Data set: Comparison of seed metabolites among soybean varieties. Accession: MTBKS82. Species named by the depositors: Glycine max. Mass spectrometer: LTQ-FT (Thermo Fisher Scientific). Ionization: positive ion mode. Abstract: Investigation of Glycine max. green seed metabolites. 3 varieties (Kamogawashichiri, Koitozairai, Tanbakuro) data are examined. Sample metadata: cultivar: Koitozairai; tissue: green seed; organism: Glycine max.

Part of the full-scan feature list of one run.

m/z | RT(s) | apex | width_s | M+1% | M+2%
173.031 | 1383 | 2.0e3 | 12 | - | -
378.029 | 1383 | 2.0e3 | 280 | - | -
1037.077 | 1385 | 6.3e3 | 16 | 68 | -
173.036 | 1385 | 5.4e3 | 8 | - | -
259.548 | 1385 | 4.2e3 | 14 | 39 | -
1217.282 | 1385 | 3.8e3 | 12 | - | -
173.039 | 1385 | 3.5e3 | 12 | - | -
173.033 | 1385 | 2.7e3 | 12 | - | -
378.021 | 1385 | 2.5e3 | 30 | - | -
627.156 | 1385 | 2.3e3 | 12 | - | -
609.130 | 1385 | 2.1e3 | 10 | - | -
1101.620 | 1385 | 2.1e3 | 57 | - | -
1037.045 | 1385 | 1.9e3 | 10 | - | -
260.062 | 1385 | 1.8e3 | 10 | - | -
518.593 | 1387 | 4.4e3 | 12 | - | -
173.035 | 1387 | 4.3e3 | 14 | - | -
609.120 | 1387 | 3.8e3 | 16 | - | -
173.034 | 1387 | 3.7e3 | 14 | - | -
1127.082 | 1387 | 2.7e3 | 12 | - | -
609.170 | 1387 | 2.5e3 | 12 | - | -
266.232 | 1387 | 2.5e3 | 14 | - | -
518.602 | 1387 | 2.5e3 | 12 | - | -
259.538 | 1387 | 2.2e3 | 8 | - | -
1128.338 | 1387 | 2.0e3 | 14 | - | -
1101.533 | 1387 | 1.3e3 | 18 | - | -
259.535 | 1387 | 1.3e3 | 14 | - | -
1037.262 | 1389 | 4.9e3 | 14 | - | -
259.566 | 1389 | 3.2e3 | 20 | - | -
626.198 | 1389 | 2.8e3 | 12 | - | -
249.206 | 1389 | 2.7e3 | 40 | - | -
380.042 | 1389 | 1.4e3 | 22 | - | -
1494.510 | 1393 | 2.5e3 | 26 | - | -
810.376 | 1393 | 1.7e3 | 8 | - | -
798.558 | 1395 | 3.6e3 | 26 | - | -
798.357 | 1395 | 2.9e3 | 30 | - | -
639.156 | 1399 | 5.3e3 | 14 | - | -
597.144 | 1399 | 4.1e3 | 11 | - | -
638.172 | 1399 | 3.4e3 | 12 | - | -
385.083 | 1399 | 3.0e3 | 14 | - | -
403.094 | 1399 | 2.0e3 | 14 | - | -
596.137 | 1402 | 6.1e3 | 14 | - | -
579.113 | 1402 | 5.2e3 | 12 | - | -
596.126 | 1402 | 3.9e3 | 14 | - | -
1187.409 | 1402 | 3.2e3 | 10 | - | -
579.102 | 1402 | 3.0e3 | 12 | - | -
403.077 | 1402 | 2.4e3 | 12 | - | -
596.201 | 1402 | 2.0e3 | 10 | - | -
385.065 | 1402 | 1.9e3 | 12 | - | -
378.016 | 1404 | 2.4e3 | 34 | - | -
266.233 | 1404 | 2.2e3 | 44 | - | -
624.295 | 1407 | 2.6e3 | 10 | - | -
376.019 | 1407 | 2.4e3 | 36 | - | -
433.098 | 1409 | 5.4e3 | 15 | - | -
626.198 | 1412 | 1.6e3 | 10 | - | -
478.237 | 1414 | 5.0e3 | 12 | - | -
1123.678 | 1414 | 4.6e3 | 17 | 80 | -
443.195 | 1414 | 4.5e3 | 12 | - | -
478.212 | 1414 | 4.0e3 | 9 | - | -
1118.690 | 1414 | 2.9e3 | 39 | - | -
876.795 | 1417 | 4.9e3 | 14 | - | -
1119.773 | 1417 | 2.7e3 | 15 | - | -
609.229 | 1417 | 1.6e3 | 26 | - | -
980.723 | 1419 | 3.4e3 | 14 | - | -
1101.639 | 1419 | 1.8e3 | 24 | - | -
966.305 | 1419 | 1.6e3 | 14 | - | -
538.156 | 1421 | 5.4e3 | 9 | - | -
609.296 | 1421 | 4.7e3 | 56 | - | -
966.374 | 1421 | 4.4e3 | 12 | - | -
773.309 | 1421 | 4.0e3 | 24 | - | -
773.772 | 1421 | 3.7e3 | 12 | - | -
784.714 | 1421 | 2.8e3 | 19 | - | -
785.177 | 1421 | 2.6e3 | 12 | - | -
784.996 | 1421 | 2.0e3 | 27 | - | -
376.048 | 1421 | 1.7e3 | 99 | - | -
380.023 | 1421 | 1.3e3 | 183 | - | -
1353.635 | 1423 | 4.5e3 | 19 | 109 | -
980.189 | 1423 | 4.3e3 | 43 | - | -
980.626 | 1423 | 3.2e3 | 19 | - | -
966.622 | 1423 | 3.2e3 | 22 | - | -
966.250 | 1423 | 3.2e3 | 25 | 99 | -
966.223 | 1423 | 3.1e3 | 26 | 120 | -
773.172 | 1423 | 2.7e3 | 15 | 158 | -
1101.748 | 1423 | 2.3e3 | 37 | - | -
561.125 | 1423 | 2.2e3 | 10 | - | -
772.909 | 1423 | 2.0e3 | 14 | 110 | -
785.134 | 1423 | 1.9e3 | 25 | - | -
784.913 | 1423 | 1.7e3 | 25 | - | -
596.161 | 1426 | 4.8e3 | 15 | - | -
579.135 | 1426 | 3.7e3 | 10 | - | -
773.289 | 1426 | 2.0e3 | 25 | - | -
403.087 | 1426 | 1.6e3 | 10 | - | -
980.478 | 1426 | 1.1e3 | 15 | - | -
967.436 | 1428 | 4.9e3 | 25 | - | -
785.555 | 1428 | 4.0e3 | 17 | - | -
966.474 | 1428 | 3.4e3 | 15 | - | -
377.041 | 1428 | 2.2e3 | 123 | - | -
980.408 | 1428 | 1.5e3 | 26 | - | -
610.260 | 1428 | 1.4e3 | 22 | - | -
774.350 | 1431 | 3.8e3 | 18 | - | -
1288.244 | 1431 | 2.4e3 | 25 | - | -
773.066 | 1431 | 1.8e3 | 13 | - | -
773.326 | 1431 | 1.7e3 | 18 | - | -
773.109 | 1434 | 1.8e3 | 36 | - | -
980.974 | 1434 | 1.6e3 | 18 | - | -
784.935 | 1434 | 1.3e3 | 19 | - | -
376.018 | 1436 | 2.0e3 | 13 | - | -
1215.631 | 1439 | 5.6e3 | 11 | - | -
1216.541 | 1439 | 4.5e3 | 11 | - | -
706.824 | 1439 | 2.5e3 | 10 | - | -
943.528 | 1441 | 6.1e3 | 13 | - | -
966.403 | 1441 | 1.8e3 | 50 | - | -
1105.579 | 1444 | 4.8e3 | 11 | - | -
376.032 | 1444 | 2.2e3 | 439 | - | -
391.286 | 1447 | 1.8e3 | 16 | - | -
1008.460 | 1449 | 5.0e3 | 27 | - | -
857.382 | 1449 | 2.1e3 | 14 | - | -
807.326 | 1449 | 2.0e3 | 33 | - | -
1101.629 | 1449 | 1.9e3 | 16 | - | -
1008.890 | 1449 | 1.9e3 | 14 | - | -
806.969 | 1452 | 5.0e3 | 19 | - | -
975.518 | 1452 | 4.4e3 | 17 | - | -
378.015 | 1452 | 2.4e3 | 36 | - | -
1009.000 | 1452 | 2.0e3 | 19 | - | -
1331.594 | 1455 | 6.0e3 | 11 | 59 | -
807.595 | 1455 | 1.7e3 | 19 | - | -
1009.282 | 1455 | 1.6e3 | 27 | - | -
1120.757 | 1455 | 1.4e3 | 14 | - | -
807.081 | 1455 | 1.2e3 | 17 | 147 | -
811.444 | 1455 | 9.9e2 | 35 | - | -
249.206 | 1458 | 2.4e3 | 51 | - | -
1335.623 | 1458 | 2.3e3 | 59 | - | -
807.525 | 1458 | 1.9e3 | 25 | - | -
1008.747 | 1458 | 1.5e3 | 25 | - | -
235.186 | 1458 | 1.4e3 | 24 | - | -
810.896 | 1458 | 1.3e3 | 53 | 70 | -
807.971 | 1460 | 5.9e3 | 25 | - | -
1009.964 | 1460 | 3.0e3 | 19 | - | -
807.280 | 1460 | 1.3e3 | 30 | 99 | -
378.040 | 1463 | 3.6e3 | 14 | - | -
810.851 | 1463 | 1.3e3 | 48 | - | -
378.015 | 1466 | 2.5e3 | 14 | - | -
376.019 | 1466 | 2.0e3 | 41 | - | -
1118.689 | 1471 | 2.8e3 | 198 | - | -
378.015 | 1471 | 2.4e3 | 18 | - | -
1118.774 | 1471 | 2.1e3 | 41 | - | -
554.150 | 1474 | 4.9e3 | 13 | - | -
959.522 | 1474 | 4.0e3 | 8 | - | -
810.461 | 1474 | 1.7e3 | 145 | - | -
810.481 | 1474 | 9.7e2 | 16 | - | -
266.228 | 1474 | 9.6e2 | 23 | - | -
381.036 | 1477 | 1.6e3 | 19 | - | -
379.039 | 1479 | 2.9e3 | 24 | - | -
1305.618 | 1479 | 2.3e3 | 18 | 84 | -
810.873 | 1482 | 2.2e3 | 239 | - | -
810.327 | 1482 | 1.5e3 | 201 | - | -
609.229 | 1482 | 1.5e3 | 77 | - | -
625.250 | 1482 | 1.2e3 | 27 | - | -
1102.638 | 1482 | 1.1e3 | 26 | - | -
610.250 | 1482 | 7.8e2 | 16 | - | -
651.302 | 1485 | 2.0e3 | 16 | - | -
304.635 | 1485 | 1.8e3 | 29 | - | -
551.854 | 1485 | 1.6e3 | 27 | - | -
1141.660 | 1485 | 1.6e3 | 64 | - | -
1101.578 | 1485 | 1.4e3 | 168 | 70 | -
811.373 | 1485 | 9.8e2 | 21 | - | -
625.295 | 1487 | 3.1e3 | 11 | - | -
376.018 | 1487 | 2.2e3 | 18 | - | -
1118.638 | 1487 | 1.7e3 | 45 | - | -
235.169 | 1487 | 8.8e2 | 53 | - | -
507.113 | 1492 | 6.3e3 | 13 | - | -
1191.580 | 1492 | 5.9e3 | 10 | 56 | -
224.186 | 1492 | 4.5e3 | 10 | - | -
545.774 | 1492 | 2.8e3 | 10 | - | -
378.016 | 1492 | 2.6e3 | 24 | - | -
545.764 | 1492 | 2.5e3 | 10 | - | -
1091.691 | 1495 | 2.6e3 | 10 | - | -
611.288 | 1495 | 1.5e3 | 75 | - | -
1123.709 | 1495 | 1.5e3 | 13 | - | -
505.134 | 1497 | 6.7e3 | 15 | - | -
506.138 | 1497 | 4.0e3 | 18 | - | -
540.613 | 1497 | 2.4e3 | 26 | - | -
224.187 | 1497 | 2.3e3 | 21 | - | -
1119.692 | 1497 | 1.8e3 | 31 | - | -
1118.551 | 1497 | 9.0e2 | 34 | 84 | -
379.039 | 1503 | 3.3e3 | 50 | - | -
1118.598 | 1503 | 1.0e3 | 24 | - | -
379.030 | 1503 | 9.9e2 | 22 | - | -
266.232 | 1505 | 2.6e3 | 96 | - | -
236.184 | 1505 | 2.2e3 | 35 | - | -
1009.712 | 1505 | 1.6e3 | 11 | - | -
378.045 | 1505 | 1.4e3 | 72 | - | -
517.135 | 1508 | 6.5e3 | 11 | - | -
551.854 | 1508 | 1.5e3 | 43 | - | -
1161.572 | 1511 | 4.1e3 | 11 | - | -
540.947 | 1514 | 3.2e3 | 65 | - | -
1119.642 | 1514 | 1.2e3 | 108 | - | -
810.851 | 1514 | 1.1e3 | 51 | - | -
1124.709 | 1514 | 1.0e3 | 43 | - | -
378.015 | 1516 | 2.4e3 | 19 | - | -
1119.779 | 1516 | 1.9e3 | 131 | - | -
